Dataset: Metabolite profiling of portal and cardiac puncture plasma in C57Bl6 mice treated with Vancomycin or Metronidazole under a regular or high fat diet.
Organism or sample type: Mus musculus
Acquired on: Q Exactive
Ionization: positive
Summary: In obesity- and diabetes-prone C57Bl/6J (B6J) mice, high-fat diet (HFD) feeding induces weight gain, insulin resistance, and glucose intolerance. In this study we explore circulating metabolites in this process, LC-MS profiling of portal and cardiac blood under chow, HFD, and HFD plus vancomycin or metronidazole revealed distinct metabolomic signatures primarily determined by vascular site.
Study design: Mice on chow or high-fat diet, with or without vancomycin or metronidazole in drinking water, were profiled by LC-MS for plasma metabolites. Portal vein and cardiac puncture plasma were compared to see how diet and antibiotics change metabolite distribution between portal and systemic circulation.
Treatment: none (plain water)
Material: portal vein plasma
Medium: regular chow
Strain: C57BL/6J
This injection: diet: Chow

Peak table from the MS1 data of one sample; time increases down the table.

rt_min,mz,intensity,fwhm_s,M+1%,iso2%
1.79,254.137,5.2e5,5,-,-
1.79,216.130,4.7e5,3,-,-
1.79,313.139,4.5e5,3,-,-
1.79,473.271,3.9e5,4,-,-
1.79,279.157,3.8e5,12,-,-
1.79,83.085,3.7e5,2,-,-
1.79,307.188,3.3e5,3,-,-
1.79,333.152,2.7e5,1,-,-
1.79,304.246,2.5e5,2,-,-
1.79,316.181,2.4e5,8,-,-
1.79,85.809,2.1e5,1,-,-
1.79,135.079,1.6e6,2,-,-
1.79,269.126,1.2e6,5,18,-
1.79,281.172,8.4e5,5,-,-
1.79,143.106,5.3e5,4,-,-
1.79,491.282,2.9e5,2,-,-
1.79,462.266,2.9e5,2,-,-
1.79,282.168,2.7e5,3,-,-
1.79,399.211,2.7e5,4,-,-
1.79,290.157,2.5e5,2,-,-
1.80,256.152,1.1e6,5,-,-
1.80,97.101,8.4e5,3,-,-
1.80,376.193,7.7e5,3,-,-
1.80,359.240,5.5e5,3,-,-
1.80,107.085,4.7e5,4,-,-
1.80,370.105,4.0e5,2,-,-
1.80,83.060,3.8e5,6,-,-
1.80,456.225,3.6e5,3,-,-
1.80,222.057,1.6e6,3,-,-
1.80,441.206,1.1e6,3,12,-
1.80,320.240,8.8e5,4,-,-
1.80,237.110,7.2e5,4,-,-
1.80,476.282,7.1e5,3,-,-
1.80,131.533,5.9e5,2,-,-
1.80,453.164,5.2e5,3,-,-
1.80,163.074,5.2e5,2,-,-
1.80,508.308,4.7e5,3,-,-
1.80,111.019,4.6e5,7,-,-
1.80,418.217,4.3e5,1,-,-
1.80,433.261,3.8e5,1,-,-
1.80,132.044,3.5e5,3,-,-
1.80,308.292,3.4e5,2,-,-
1.80,355.146,3.0e5,1,-,-
1.80,370.225,2.9e5,2,-,-
1.80,422.235,2.3e6,5,-,-
1.80,223.131,1.3e6,7,18,-
1.80,227.163,1.1e6,4,-,-
1.80,283.150,6.9e5,5,-,-
1.80,388.202,5.0e5,4,-,-
1.81,260.184,8.6e5,4,-,-
1.81,175.095,5.1e5,4,-,-
1.81,146.059,4.1e5,2,-,-
1.81,522.324,3.2e5,3,-,-
1.81,362.178,2.9e5,3,-,-
1.81,135.080,2.0e6,3,-,-
1.81,245.173,2.0e6,3,15,-
1.81,437.190,1.2e6,3,35,-
1.81,427.191,5.3e5,3,-,-
1.81,295.115,5.2e5,3,-,-
1.81,322.183,4.8e5,3,-,-
1.81,73.544,3.5e5,2,-,-
1.81,245.192,3.3e5,1,-,-
1.81,275.256,2.9e5,2,-,-
1.81,121.100,2.6e5,5,-,-
1.81,640.361,2.5e5,6,-,-
1.81,480.209,2.4e5,3,-,-
1.81,408.256,2.3e5,2,-,-
1.81,240.121,2.1e5,4,-,-
1.82,136.021,2.4e6,4,-,-
1.82,460.266,1.9e6,4,-,-
1.82,157.085,1.4e6,5,-,-
1.82,278.194,1.4e6,4,-,-
1.82,369.222,1.1e6,3,-,-
1.82,397.198,6.0e5,3,-,-
1.82,208.168,5.6e5,3,-,-
1.82,83.084,4.0e5,3,-,-
1.82,262.199,3.8e5,3,-,-
1.82,381.214,2.9e5,3,-,-
1.82,70.994,2.2e5,1,-,-
1.82,225.147,1.1e6,7,-,-
1.82,286.163,9.6e5,3,-,-
1.82,423.238,5.5e5,4,-,-
1.82,284.292,4.6e5,3,-,-
1.83,211.132,1.5e6,5,-,-
1.83,214.150,1.1e6,5,-,-
1.83,285.092,5.9e5,3,-,-
1.83,108.080,5.9e5,2,-,-
1.83,251.126,4.7e5,4,-,-
1.83,425.250,4.3e5,2,-,-
1.83,246.132,3.5e5,2,-,-
1.83,392.297,3.2e5,3,-,-
1.83,160.091,2.8e5,3,-,-
1.83,300.178,2.7e5,2,-,-
1.83,228.194,2.9e6,3,16,-
1.83,244.189,2.0e6,3,-,-
1.83,248.184,9.2e5,5,-,-
1.83,267.157,9.0e5,10,14,-
1.83,387.189,8.9e5,2,-,-
1.83,339.343,6.6e5,3,-,-
1.83,209.152,5.8e5,3,-,-
1.83,193.121,5.3e5,5,-,-
1.83,391.193,3.4e5,2,-,-
1.83,273.132,2.8e5,5,-,-
1.83,191.142,2.8e5,3,-,-
1.84,78.802,9.6e5,3,-,-
1.84,288.178,9.4e5,6,-,-
1.84,198.184,8.7e5,4,-,-
1.84,547.344,5.1e5,2,-,-
1.84,448.250,3.9e5,3,-,-
1.84,211.168,2.6e5,2,-,-
1.84,313.198,2.7e6,6,20,84
1.84,269.134,2.5e6,3,11,-
1.84,408.220,1.4e6,3,24,-
1.84,331.209,1.2e6,3,-,-
1.84,275.177,1.1e6,2,-,-
1.84,529.334,1.1e6,2,35,-
1.84,462.275,9.6e5,3,-,-
1.84,270.168,5.6e5,7,-,-
1.84,265.141,4.9e5,8,-,-
1.84,143.069,4.8e5,2,-,-
1.84,642.258,3.3e5,2,-,-
1.84,295.149,2.5e6,3,20,-
1.84,231.157,2.4e6,4,14,-
1.84,373.183,1.3e6,4,25,-
1.84,273.183,7.4e5,3,-,-
1.84,371.180,6.1e5,2,-,-
1.84,273.180,5.1e5,3,-,-
1.84,311.123,3.7e5,4,-,-
1.84,302.194,2.9e5,9,-,-
1.84,420.219,2.9e5,3,-,-
1.85,242.137,1.3e6,4,-,-
1.85,379.285,9.7e5,3,-,-
1.85,394.204,8.1e5,3,-,-
1.85,317.193,6.8e5,4,-,-
1.85,273.155,5.8e5,2,-,-
1.85,515.318,4.1e5,2,-,-
1.85,432.257,3.4e5,3,-,-
1.85,494.293,3.2e5,2,-,-
1.85,279.193,3.2e5,3,-,-
1.85,323.181,3.1e5,2,-,-
1.85,359.167,7.0e5,4,-,-
1.85,361.219,6.8e5,4,-,-
1.85,611.244,4.8e5,5,-,-
1.85,73.264,3.1e5,2,-,-
1.85,625.260,3.0e5,3,-,-
1.86,478.194,1.9e6,3,29,-
1.86,197.116,1.5e6,4,-,-
1.86,192.137,6.5e5,3,-,-
1.86,151.111,4.7e5,2,-,-
1.86,237.990,2.8e5,2,-,-
1.86,739.109,2.7e5,1,-,-
1.86,356.129,2.6e5,2,-,-
1.86,282.168,2.5e5,2,-,-
1.86,169.121,2.5e5,3,-,-
1.86,626.263,2.5e5,3,-,-
1.86,341.191,2.5e6,3,15,-
1.86,188.127,2.1e6,3,-,-
1.86,364.266,1.0e6,3,-,-
1.86,157.121,5.3e5,3,-,-
1.86,442.202,5.1e5,3,-,-
1.86,378.354,5.0e5,2,-,-
1.86,129.054,4.4e5,3,-,-
1.86,447.292,4.2e5,1,-,-
1.86,147.064,2.8e5,2,-,-
1.86,391.266,2.5e5,3,-,-
1.86,197.152,2.4e5,1,-,-
1.86,212.135,2.1e5,2,-,-
1.87,299.183,1.7e6,7,17,-
1.87,81.069,5.9e5,3,-,-
1.87,179.105,5.5e5,3,-,-
1.87,163.074,4.7e5,2,-,-
1.87,345.151,4.4e5,2,-,-
1.87,75.176,4.2e5,1,-,-
1.87,139.111,4.1e5,4,-,-
1.87,494.188,3.2e5,1,-,-
1.87,101.059,2.6e5,6,-,-
1.87,144.981,2.7e6,1,-,-
1.87,374.140,2.0e6,2,21,-
1.87,155.106,1.7e6,15,-,-
1.87,304.209,1.6e6,3,25,-
1.87,250.163,7.9e5,3,-,-
1.87,380.188,4.7e5,2,-,-
1.87,86.096,4.4e5,2,-,-
1.87,519.313,3.3e5,2,-,-
1.87,93.069,2.6e5,2,-,-
1.88,501.302,1.3e6,3,43,-
1.88,279.017,1.3e6,5,-,-
1.88,244.153,1.2e6,5,-,-
1.88,190.106,9.4e5,3,-,-
1.88,364.339,8.8e5,3,-,-
1.88,243.194,8.7e5,5,-,-
1.88,350.323,7.9e5,2,-,-
1.88,310.059,6.1e5,4,-,-
1.88,373.219,5.1e5,5,-,-
1.88,536.339,5.0e5,2,-,-
1.88,429.282,4.9e5,3,-,-
1.88,255.120,4.8e5,3,-,-
1.88,111.043,4.4e5,6,-,-
1.88,214.106,3.8e5,2,-,-
1.88,354.333,3.3e5,2,-,-
1.88,191.163,3.1e5,2,-,-
1.88,244.161,2.7e5,2,-,-
1.88,83.084,2.7e5,2,-,-
1.88,323.083,2.5e5,2,-,-
1.88,452.245,2.2e5,2,-,-
1.88,239.126,1.2e6,9,24,-
1.88,149.059,8.0e5,4,-,-
1.88,325.115,7.6e5,5,-,-
1.88,237.110,6.4e5,3,-,-
1.88,165.090,6.2e5,6,-,-
1.88,492.209,4.9e5,2,-,-
1.88,347.313,4.3e5,2,-,-
1.88,483.291,4.3e5,3,27,-
1.88,219.100,3.8e5,2,-,-
1.88,226.106,3.5e5,3,-,-
1.88,541.295,3.4e5,3,-,-
1.88,282.028,3.4e5,3,-,-
1.88,217.142,3.2e5,3,-,-
1.88,207.100,3.1e5,5,-,-
1.88,282.277,2.8e5,1,-,-
1.88,640.359,2.5e5,3,-,-
1.88,205.121,2.5e5,2,-,-
1.88,141.054,2.4e6,4,-,-
1.88,71.794,7.1e5,2,-,-
1.88,220.059,2.6e5,2,-,-
1.88,331.135,2.2e5,2,-,-
1.89,113.059,2.0e6,4,-,-
1.89,343.149,1.2e6,1,-,-
1.89,267.118,1.0e6,2,-,-
1.89,595.251,1.0e6,3,41,-
1.89,459.256,8.2e5,3,-,-
1.89,445.240,7.2e5,7,-,-
1.89,261.204,7.2e5,3,-,-
1.89,358.145,6.7e5,3,-,-
1.89,121.064,6.6e5,3,-,-
1.89,415.266,6.1e5,2,-,-
1.89,251.162,5.9e5,6,-,-
1.89,100.075,5.7e5,2,-,-
1.89,419.224,5.0e5,3,-,-
1.89,440.308,5.0e5,2,-,-
1.89,71.085,3.6e5,2,-,-
1.89,115.038,2.9e5,2,-,-
1.89,311.219,2.8e5,2,-,-
1.89,137.095,1.2e6,6,-,-
1.89,352.318,7.2e5,2,-,-
1.89,249.204,7.2e5,2,-,-
1.89,258.205,7.1e5,2,-,-
1.89,347.204,5.2e5,4,-,-
1.89,211.095,5.1e5,3,-,-
1.89,333.188,4.4e5,3,-,-
1.89,256.116,4.1e5,3,-,-
1.89,599.245,3.6e5,3,-,-
1.89,611.244,3.5e5,2,-,-
1.89,433.276,3.4e5,2,-,-
1.89,95.049,3.4e5,2,-,-
1.89,403.193,3.3e5,3,-,-
1.89,455.260,2.9e5,3,-,-
1.89,571.082,2.7e5,3,-,-
1.89,294.225,2.3e5,2,-,-
1.90,225.111,2.0e6,5,17,-
1.90,158.153,1.8e6,2,-,-
1.90,319.282,9.9e5,2,-,-
1.90,260.148,9.1e5,3,-,-
1.90,427.229,5.8e5,2,-,-
1.90,487.287,5.7e5,3,-,-
1.90,301.162,5.3e5,5,-,-
1.90,361.173,5.2e5,3,-,-
1.90,387.085,3.6e5,1,-,-
1.90,70.010,3.1e5,2,-,-
1.90,469.276,2.7e5,2,-,-
1.90,101.023,2.6e5,3,-,-
1.90,320.204,2.2e5,1,-,-
1.90,232.153,2.0e6,2,-,-
1.90,336.308,1.7e6,2,-,-
1.90,209.077,1.6e6,2,-,-
1.90,359.203,1.0e6,3,13,-
1.90,473.271,9.1e5,3,15,-
1.90,401.250,8.3e5,2,-,-
1.90,413.213,7.9e5,2,-,-
1.90,303.178,6.7e5,4,-,-
1.90,79.054,6.3e5,2,-,-
1.90,286.170,5.9e5,3,-,-
1.90,228.121,5.1e5,6,-,-
1.90,265.178,3.9e5,1,-,-
1.90,414.318,3.7e5,1,-,-
1.90,385.182,3.6e5,1,-,-
1.90,627.239,3.4e5,2,-,-
1.90,491.282,3.4e5,1,-,-
1.90,344.277,3.3e5,1,-,-
1.90,332.150,2.7e5,2,-,-
1.91,414.171,2.6e6,2,21,-
1.91,95.085,2.6e6,3,-,-
1.91,127.111,2.0e6,2,-,-
1.91,237.147,1.6e6,2,-,-
1.91,81.069,1.4e6,3,-,-
1.91,125.059,1.3e6,2,-,-
1.91,118.064,1.1e6,5,-,-
1.91,631.271,1.0e6,2,30,-
1.91,441.245,9.6e5,3,-,-
1.91,133.064,8.1e5,2,-,-
1.91,387.235,7.9e5,2,-,-
1.91,431.224,6.4e5,2,-,-
1.91,181.085,6.0e5,8,-,-
1.91,316.135,5.9e5,5,-,-
1.91,274.164,5.6e5,3,-,-
1.91,233.173,5.5e5,2,-,-
1.91,457.179,5.1e5,3,-,-
1.91,345.224,5.0e5,1,-,-
1.91,419.261,5.0e5,1,-,-
1.91,297.204,5.0e5,2,-,-
1.91,210.111,4.9e5,3,-,-
1.91,399.198,4.8e5,2,-,-
1.91,613.260,4.1e5,3,-,-
1.91,229.106,3.9e5,3,-,-
1.91,310.093,3.2e5,2,-,-
1.91,160.088,2.9e5,8,-,-
1.91,317.156,2.5e5,2,-,-
1.91,432.182,2.7e6,2,25,-
1.91,105.069,1.6e6,2,-,-
1.91,97.064,6.1e5,3,-,-
1.91,258.168,6.1e5,2,-,-
1.91,127.075,6.0e5,5,-,-
1.91,422.381,4.8e5,2,-,-
1.91,415.076,3.6e5,1,-,-
1.92,195.100,2.2e6,5,15,-
1.92,283.188,1.8e6,3,20,-
1.92,177.090,1.8e6,2,-,-
1.92,345.188,6.2e5,3,-,-
1.92,394.349,6.0e5,3,-,-
1.92,731.521,5.6e5,1,-,-
1.92,191.105,5.4e5,4,-,-
1.92,583.251,4.1e5,2,-,-
1.92,209.152,3.3e5,3,-,-
1.92,270.204,3.1e5,3,-,-
1.92,137.059,2.6e6,3,-,-
1.92,269.173,2.2e6,5,17,-
1.92,294.189,2.1e6,2,-,-
1.92,248.147,1.8e6,3,-,-
1.92,183.100,1.7e6,9,-,-
1.92,139.074,1.7e6,4,-,-
1.92,389.151,1.5e6,2,21,-
1.92,313.160,1.4e6,3,18,-
1.92,209.116,1.4e6,4,-,-
1.92,257.137,1.3e6,5,-,-
1.92,241.178,1.0e6,2,-,-
1.92,219.121,9.1e5,4,-,-
1.92,380.334,8.5e5,2,-,-
1.92,306.189,7.8e5,3,-,-
1.92,247.188,7.0e5,2,-,-
1.92,386.140,5.6e5,3,-,-
1.92,408.365,5.4e5,2,-,-
1.92,331.172,5.3e5,3,-,-
1.92,166.085,5.0e5,3,-,-
1.92,784.657,4.7e5,2,52,-
1.92,215.163,4.2e5,3,-,-
1.92,193.121,4.2e5,2,-,-
1.92,133.100,4.0e5,3,-,-
1.92,489.206,3.8e5,2,-,-
1.92,738.527,3.8e5,2,-,-
1.92,219.157,3.5e5,2,-,-
1.92,363.307,3.4e5,2,-,-
1.92,111.080,3.3e5,5,-,-
1.92,647.152,3.0e5,6,-,-
1.92,235.167,2.9e5,2,-,-
1.92,160.089,2.6e5,1,-,-
1.92,198.075,2.6e5,3,-,-
1.92,335.219,2.5e5,2,-,-
1.92,257.163,2.5e5,3,-,-
1.93,243.121,3.0e6,6,12,-
1.93,289.162,2.9e6,2,17,-
1.93,153.090,2.6e6,8,10,-
1.93,263.147,2.5e6,3,16,-
1.93,234.132,2.4e6,2,11,-
1.93,498.285,2.3e6,2,30,-
1.93,301.116,1.6e6,2,-,-
1.93,76.271,1.5e6,2,-,-
1.93,244.189,1.5e6,2,19,-
1.93,253.141,1.5e6,9,19,-
1.93,280.173,1.4e6,2,-,-
1.93,333.142,1.3e6,2,18,-
1.93,708.445,9.5e5,3,40,-
1.93,559.170,8.7e5,2,40,-
1.93,755.552,8.7e5,2,46,-
1.93,211.168,7.0e5,3,-,-
1.93,361.136,6.9e5,3,-,-
1.93,472.225,6.0e5,2,-,-
1.93,299.145,5.7e5,2,-,-
1.93,344.150,5.3e5,3,-,-
1.93,344.093,5.0e5,2,-,-
1.93,700.565,4.9e5,2,48,-
1.93,285.129,4.8e5,2,-,-
1.93,172.104,4.4e5,2,-,-
1.93,438.376,4.3e5,2,-,-
1.93,149.095,4.2e5,5,-,-
1.93,249.131,4.2e5,2,-,-
1.93,109.064,4.0e5,3,-,-
1.93,200.163,4.0e5,2,-,-
1.93,424.360,3.7e5,2,-,-
1.93,181.121,3.4e5,3,-,-
1.93,223.168,3.2e5,4,-,-
